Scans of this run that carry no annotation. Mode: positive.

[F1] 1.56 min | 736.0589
115.039 10
622.016 5
644.010 100
645.016 15

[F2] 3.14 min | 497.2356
437.238 20
438.240 3
495.241 100

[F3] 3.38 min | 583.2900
129.103 2
144.049 2
251.140 2
317.174 2
525.287 12
541.337 3
558.011 6
583.294 100

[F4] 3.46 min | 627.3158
130.088 5
512.218 4
542.009 7
543.023 5
569.310 7
622.021 4
624.032 100
625.039 25
627.318 80

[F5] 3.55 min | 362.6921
84.083 55
170.062 100
237.164 48
284.940 45

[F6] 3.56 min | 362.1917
128.073 8
142.067 10
170.061 100
171.065 27
320.905 6
362.192 16

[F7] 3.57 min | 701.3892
114.068 2
136.082 2
644.008 7
701.394 100

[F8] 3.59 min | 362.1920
84.962 5
130.087 4
170.062 100
171.065 12
205.092 4
245.164 4
338.909 4

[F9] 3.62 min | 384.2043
180.104 11
254.103 6
271.116 7
278.097 6
295.194 8
331.212 7
384.204 100

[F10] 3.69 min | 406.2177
107.051 6
387.077 12
403.713 7
406.219 100

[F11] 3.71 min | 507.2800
108.081 3
130.092 7
166.067 3
255.172 14
426.257 3
427.299 3
445.310 4
446.314 3
472.294 3
489.302 11
490.307 4
507.279 100

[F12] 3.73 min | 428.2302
84.084 3
86.099 2
174.073 2
233.068 4
240.113 2
251.081 5
277.108 3
425.223 7
425.726 8
426.221 4
428.232 100

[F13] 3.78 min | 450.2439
86.100 2
144.080 3
166.089 2
177.118 2
225.065 2
277.101 2
284.136 2
289.100 2
359.250 2
366.863 2
425.718 2
447.240 7
447.741 7
448.237 2
448.264 2
450.244 100

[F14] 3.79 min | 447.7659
84.082 86
93.072 79
154.081 75
228.068 76
386.237 72
405.227 100

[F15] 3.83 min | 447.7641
89.061 100
110.075 74
124.085 96
359.254 87
446.255 68

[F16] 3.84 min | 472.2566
81.072 3
84.084 2
120.084 2
134.093 2
173.097 2
181.097 2
233.068 2
359.128 2
469.250 8
469.753 8
472.257 100

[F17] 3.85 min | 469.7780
89.059 22
156.079 19
157.080 19
240.121 28
251.083 25
344.173 100
345.183 21
467.260 25

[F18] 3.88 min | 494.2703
89.061 2
144.078 1
177.113 2
277.096 1
413.174 1
429.117 1
491.263 6
491.765 4
494.270 100

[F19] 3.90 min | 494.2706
152.062 4
184.077 4
330.053 3
338.158 3
491.257 6
492.261 3
494.273 100

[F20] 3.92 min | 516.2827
89.063 1
110.073 1
133.088 1
144.078 2
145.104 1
177.112 1
276.130 1
283.067 1
383.042 1
513.280 4
513.783 3
514.281 2
516.284 100

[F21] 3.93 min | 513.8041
178.119 72
349.030 100
376.955 74

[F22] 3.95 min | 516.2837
84.082 3
133.085 2
144.082 3
156.079 3
193.123 3
513.276 5
513.772 3
516.283 100

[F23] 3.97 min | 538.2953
133.088 3
147.114 2
180.105 1
519.363 1
535.288 5
535.786 1
538.298 100

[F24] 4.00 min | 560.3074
89.061 1
133.089 1
184.074 2
305.182 1
557.308 3
557.798 3
560.309 100

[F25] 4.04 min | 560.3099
89.062 15
124.083 9
133.087 16
146.096 7
177.111 15
333.179 5
463.916 5
560.308 100

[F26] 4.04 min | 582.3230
144.079 2
208.110 1
227.042 1
295.113 2
420.820 1
482.947 1
558.017 2
579.322 3
579.369 2
579.808 2
582.325 100

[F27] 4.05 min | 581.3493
133.089 1
579.820 1
581.352 100

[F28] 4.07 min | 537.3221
128.073 4
136.078 4
535.310 11
537.325 100

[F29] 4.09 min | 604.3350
133.088 6
177.115 4
407.227 3
550.924 2
601.336 4
604.337 100

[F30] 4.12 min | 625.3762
393.971 2
455.989 2
475.994 3
477.990 5
540.005 13
541.010 2
558.016 4
622.028 100
623.031 25
625.376 6

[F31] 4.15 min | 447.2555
136.063 3
136.928 3
145.101 3
303.129 3
389.252 7
404.292 5
429.246 4
444.341 4
447.257 100

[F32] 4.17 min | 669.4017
540.009 2
622.030 31
623.032 4
667.369 4
667.865 2
669.403 100

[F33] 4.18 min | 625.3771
393.972 3
413.979 2
415.973 2
455.991 2
475.996 3
477.990 4
540.006 12
541.011 2
558.018 4
622.029 100
623.032 23
625.378 5

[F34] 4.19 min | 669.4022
110.072 3
133.091 4
622.029 34
623.026 5
669.403 100

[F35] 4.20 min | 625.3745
393.973 3
455.988 2
475.995 2
477.989 4
540.007 12
541.009 3
558.018 4
622.029 100
623.031 24
625.377 3

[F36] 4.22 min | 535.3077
99.988 1
262.926 1
389.094 1
427.213 1
533.294 1
535.310 100

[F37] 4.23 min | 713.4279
116.074 5
221.149 4
622.034 5
713.430 100

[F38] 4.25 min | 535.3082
84.087 1
156.079 1
211.121 1
228.082 1
393.214 1
535.309 100

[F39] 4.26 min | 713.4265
644.005 4
713.431 100

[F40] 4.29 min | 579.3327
177.113 2
345.113 1
508.676 1
539.302 2
579.335 100

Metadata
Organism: Mus musculus
Mass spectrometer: maXis
Run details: time: day 1 of C21; genotype: TH-Cre; material: feces; treatment: control virus (no DREADD) with C21
Tags: mouse, enteric nervous system
